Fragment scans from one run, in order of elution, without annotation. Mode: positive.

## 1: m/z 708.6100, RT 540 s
strong (>30%): 407.3130 411.3465 603.5338 708.6138
medium (5-30%): 59.0632 409.3301
weak (<5%): 263.2398 435.3463 575.5065 577.5125

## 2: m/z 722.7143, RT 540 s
strong (>30%): 722.7126
medium (5-30%): 59.0635 337.2736 423.3829 685.6129 708.6147 720.6483
weak (<5%): 603.5359 646.6522 703.6255

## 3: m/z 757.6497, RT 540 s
strong (>30%): 722.7148 757.6494
medium (5-30%): 425.3647 685.6162 708.6176 720.6581 722.6392
weak (<5%): 59.0634 423.3833 646.6487

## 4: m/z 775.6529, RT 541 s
strong (>30%): 722.7098 757.6529 775.6555
medium (5-30%): 59.0631 184.0727 685.6080 720.6541 722.6287 757.5602
weak (<5%): 575.5047

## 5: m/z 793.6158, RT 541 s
strong (>30%): 793.6134
medium (5-30%): 197.0801 722.7170 757.6498 775.6428
weak (<5%): 355.1898 722.6337 729.5627 757.5511 761.5806

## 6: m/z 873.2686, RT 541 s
strong (>30%): 793.6122 832.2433
medium (5-30%): 184.0726 299.0622 355.0702 429.0894 656.1829 775.6542 831.7079 873.2688

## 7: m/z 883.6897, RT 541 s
strong (>30%): 793.6102 872.7112 883.6940
medium (5-30%): 184.0726 729.5599 832.2410 873.2704 873.4639 873.7147
weak (<5%): 197.0809

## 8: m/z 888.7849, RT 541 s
strong (>30%): 793.6119 853.7281 883.6965
medium (5-30%): 573.4862 575.5029 589.4806 597.4881 729.5634 832.2387 872.7189

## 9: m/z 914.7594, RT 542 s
strong (>30%): 879.7455 893.7213 914.7686
medium (5-30%): 575.5002 597.4868 599.5029 601.5181 853.7318 883.6985 888.7617

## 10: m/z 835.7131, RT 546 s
strong (>30%): 827.6072 827.6920
medium (5-30%): 184.0716 562.4567 601.5168 652.6014 776.6010 818.7005
weak (<5%): 561.4518 590.4812

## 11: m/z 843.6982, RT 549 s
strong (>30%): 836.6774
medium (5-30%): 184.0714 491.4101 563.4677 587.4683 791.6177
weak (<5%): 549.4918 589.4844 591.4983 819.6642

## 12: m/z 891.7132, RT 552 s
strong (>30%): 891.7079
medium (5-30%): 855.7445 856.7501
weak (<5%): 574.4923 575.5025 576.5063 599.5042 600.5054 602.5226 874.7618

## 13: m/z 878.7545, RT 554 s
strong (>30%): 878.7473
medium (5-30%): 551.5036 605.4781 812.6758 843.7134
weak (<5%): 275.1999 575.5032 587.4679 587.5010 861.7227

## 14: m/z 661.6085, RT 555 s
strong (>30%): 264.2674 265.2723 369.3525 463.3810 643.6621
medium (5-30%): 252.2686 253.2710 282.2811 283.2810 659.5699

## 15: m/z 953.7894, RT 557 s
strong (>30%): 921.7559 953.7955
medium (5-30%): 895.7364
weak (<5%): 59.0626 601.5200 613.4840 615.5010 639.5015

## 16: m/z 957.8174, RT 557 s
strong (>30%): 953.7944 957.8229
medium (5-30%): 895.7360 921.7535
weak (<5%): 59.0632 953.7223

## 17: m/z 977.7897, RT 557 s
strong (>30%): 953.7947 957.8249 977.7964
medium (5-30%): 895.7384 921.7618
weak (<5%): 59.0629 957.6992

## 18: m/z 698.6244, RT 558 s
strong (>30%): 660.6653
medium (5-30%): 264.2686 397.3309 425.3617 642.6577 678.6750 698.6290
weak (<5%): 282.2809 579.5366 593.5525

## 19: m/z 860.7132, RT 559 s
strong (>30%): 589.4828 845.7226 860.7230
medium (5-30%): 184.0721 551.5041 600.5066 601.5135 603.5339
weak (<5%): 277.2171 549.4878

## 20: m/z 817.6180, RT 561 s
strong (>30%): 795.6312 817.6181
medium (5-30%): 793.6304
weak (<5%): 184.0726 197.0802

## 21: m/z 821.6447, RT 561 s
strong (>30%): 817.6169
medium (5-30%): 795.6304 821.6536
weak (<5%): 793.6351

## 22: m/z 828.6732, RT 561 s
strong (>30%): 817.6182 821.6495 828.6676
medium (5-30%): 795.6322 811.6428
weak (<5%): 575.5021 779.5922 793.6218 817.7007

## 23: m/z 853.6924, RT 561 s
strong (>30%): 853.6891
medium (5-30%): 59.0634 817.6163 821.6475 828.6665
weak (<5%): 575.5073 795.6262 811.6457 828.5571 850.9858

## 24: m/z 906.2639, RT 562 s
strong (>30%): 853.6879 866.7186 906.2548
medium (5-30%): 549.4858 551.5044 575.5050 577.5176 817.6279 831.7434 849.7513

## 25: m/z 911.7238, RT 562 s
strong (>30%): 905.7833 911.7315
medium (5-30%): 429.0868 575.4991 577.5164 793.6136 853.6885 866.7226 906.2599
weak (<5%): 821.6437

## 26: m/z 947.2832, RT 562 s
strong (>30%): 911.7280
medium (5-30%): 793.6179 853.6913 866.7151 905.7472 905.7956 906.2620 947.2888
weak (<5%): 575.5034 866.7750

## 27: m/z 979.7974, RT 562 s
strong (>30%): 911.7289 979.8091
medium (5-30%): 59.0629 947.2803
weak (<5%): 793.6102 853.6788 905.7648 905.8007 906.2610 946.7576

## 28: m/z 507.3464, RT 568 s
strong (>30%): 197.0800 399.2516 477.4454 507.3456
medium (5-30%): 189.1634
weak (<5%): 177.1647 203.1821 349.2219 395.3680 477.3422

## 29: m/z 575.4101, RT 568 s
strong (>30%): 197.0800 545.5079 575.4083
medium (5-30%): 399.2569 477.4437 507.3485
weak (<5%): 217.1950 231.2126 545.3979 573.6986

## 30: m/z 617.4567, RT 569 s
strong (>30%): 575.4121 575.5031
medium (5-30%): 197.0800 545.5093
weak (<5%): 367.3308 477.4442 507.3441 507.3693 545.4661

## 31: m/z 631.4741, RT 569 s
strong (>30%): 197.0798 575.4106 575.5035 617.1814 617.4608 617.5121 631.4760
medium (5-30%): 507.3432 545.5104 558.1726

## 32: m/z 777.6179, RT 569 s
strong (>30%): 763.6044 777.6213
medium (5-30%): 439.3813 465.3931 577.5203 738.6606
weak (<5%): 467.4102 549.4877 576.5110 745.5957

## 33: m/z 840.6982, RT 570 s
strong (>30%): 840.7076
medium (5-30%): 543.4424 545.4566 569.4584 571.4725 597.4891 599.5044 823.6831 833.6283
weak (<5%): 573.4883

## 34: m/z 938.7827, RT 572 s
strong (>30%): 914.7493 938.7766
medium (5-30%): 569.4562 577.5162 601.5217 603.5352 615.5022 617.5145 897.7526 921.7596

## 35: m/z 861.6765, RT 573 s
strong (>30%): 491.4102 493.4250 519.4412 573.4865 601.5192 602.5223
medium (5-30%): 545.4556 547.4716 575.5033 790.6957

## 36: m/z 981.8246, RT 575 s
strong (>30%): 931.8067 981.8163
medium (5-30%): 355.0699 429.0883 430.0897 896.6920 931.7148 964.7361
weak (<5%): 503.1069 504.1085

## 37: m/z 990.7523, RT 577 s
strong (>30%): 957.8214 990.7579
medium (5-30%): 645.4878 796.6534 957.7435
weak (<5%): 669.4863 671.5024 872.6876 957.6769

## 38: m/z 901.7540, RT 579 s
strong (>30%): 595.4722 597.4886 892.7428 901.7639
medium (5-30%): 599.5022 619.5251 875.7137
weak (<5%): 571.4719 617.5113 618.5209

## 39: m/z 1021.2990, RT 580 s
strong (>30%): 907.7545 980.2780 1021.3058
medium (5-30%): 299.0609 355.0697 429.0903 503.1091 602.5867 822.6709 979.8062

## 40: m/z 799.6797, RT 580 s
strong (>30%): 481.4249 778.6927 799.6826
medium (5-30%): 491.4093 505.4266 519.4412 533.4550 561.4882 575.5065 589.5198

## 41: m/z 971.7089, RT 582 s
strong (>30%): 966.7563 971.7169
medium (5-30%): 621.4875
weak (<5%): 643.4695 645.4886 647.5006 695.5087 885.6958 885.7706 949.7394

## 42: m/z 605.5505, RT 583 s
strong (>30%): 571.4713 605.5473
medium (5-30%): 217.0168 411.0460 545.4564

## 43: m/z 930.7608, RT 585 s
strong (>30%): 886.7368 930.7570
medium (5-30%): 575.5032 577.5200 585.4882 848.6862 869.7222 883.7501
weak (<5%): 599.5045 609.4872

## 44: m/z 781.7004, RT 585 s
strong (>30%): 467.4103 493.4251 495.4410 521.4563 549.4875 577.5203 766.6891
medium (5-30%): 465.3934 523.4706
weak (<5%): 605.5464

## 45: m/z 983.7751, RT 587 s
strong (>30%): 959.7834 983.7846
medium (5-30%): 874.6967 942.7545 959.6996
weak (<5%): 59.0631 597.4916 621.4888 898.6976 901.7120

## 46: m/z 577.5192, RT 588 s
strong (>30%): 429.3739 577.5168
medium (5-30%): 165.0908
weak (<5%): 163.1110 177.0898 195.0360 205.1246 371.0518 401.3467 411.3624

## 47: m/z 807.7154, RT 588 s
strong (>30%): 577.5170 771.6459 807.7183
medium (5-30%): 429.3723
weak (<5%): 59.0639 184.0738

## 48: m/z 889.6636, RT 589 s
strong (>30%): 833.7344 889.6769
medium (5-30%): 533.4546 601.5208 602.5211 830.7186 833.5859
weak (<5%): 561.4897 571.4701 573.4872

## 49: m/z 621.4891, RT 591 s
strong (>30%): 597.4882 599.5020
medium (5-30%): 519.4442 621.4857
weak (<5%): 495.4341

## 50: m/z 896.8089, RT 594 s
strong (>30%): 573.4866 574.4908 575.4943 599.4979 625.5099 879.7359
medium (5-30%): 597.4855 598.4904 624.5073 856.7394

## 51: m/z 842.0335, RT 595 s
strong (>30%): 509.4559 533.4565 535.4722 547.4724 561.4891 575.5051 806.7255
medium (5-30%): 507.4457 521.4587 549.4883

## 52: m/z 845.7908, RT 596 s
strong (>30%): 547.4715 548.4738 572.4752 573.4875 574.4899 575.5034 576.5062 599.5038 600.5065 828.7152

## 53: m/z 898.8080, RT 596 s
strong (>30%): 875.7112
medium (5-30%): 599.5037 600.5074 601.5111 881.7504
weak (<5%): 573.4893 595.4719 621.4856

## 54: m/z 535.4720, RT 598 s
strong (>30%): 197.0807 535.4699
medium (5-30%): 161.1311 237.1110 299.1626 367.2269 399.2259 399.2566 467.3085 467.3345

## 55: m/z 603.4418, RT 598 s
strong (>30%): 197.0795 535.3776 535.4717 603.4404
medium (5-30%): 237.1131 399.2472 467.3156 601.6418
weak (<5%): 197.0960 251.1248

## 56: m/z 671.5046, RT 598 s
strong (>30%): 535.4731 603.5306 648.6292 671.5057
medium (5-30%): 197.0802 264.2685 535.3850 603.4401 630.6205 648.5011

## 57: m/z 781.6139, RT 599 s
strong (>30%): 603.5293 648.6332 671.5071 781.6248
medium (5-30%): 197.0810 264.2700 535.4749 603.4443 630.6183 648.5074

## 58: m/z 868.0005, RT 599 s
strong (>30%): 818.7156 827.7069
medium (5-30%): 519.4409 545.4550 551.5021 571.4780 573.4886 575.5046 577.5192 603.5322

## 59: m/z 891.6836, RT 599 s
strong (>30%): 827.7130 891.6871
medium (5-30%): 545.4526 577.5192 818.7241 867.7312
weak (<5%): 523.4692 551.5045 571.4716 573.4777

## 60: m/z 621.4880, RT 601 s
strong (>30%): 573.4825 575.5026 621.4857
weak (<5%): 571.4775

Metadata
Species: Rattus norvegicus
Preparation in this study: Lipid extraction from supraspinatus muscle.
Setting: right shoulder
Time: 30 days after surgery
Material: supraspinatus muscle
Health: rotator cuff tear
Dataset: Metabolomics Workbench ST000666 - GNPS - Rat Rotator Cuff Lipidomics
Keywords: Metabolomics Workbench, ST000666, MS analysis
Accession: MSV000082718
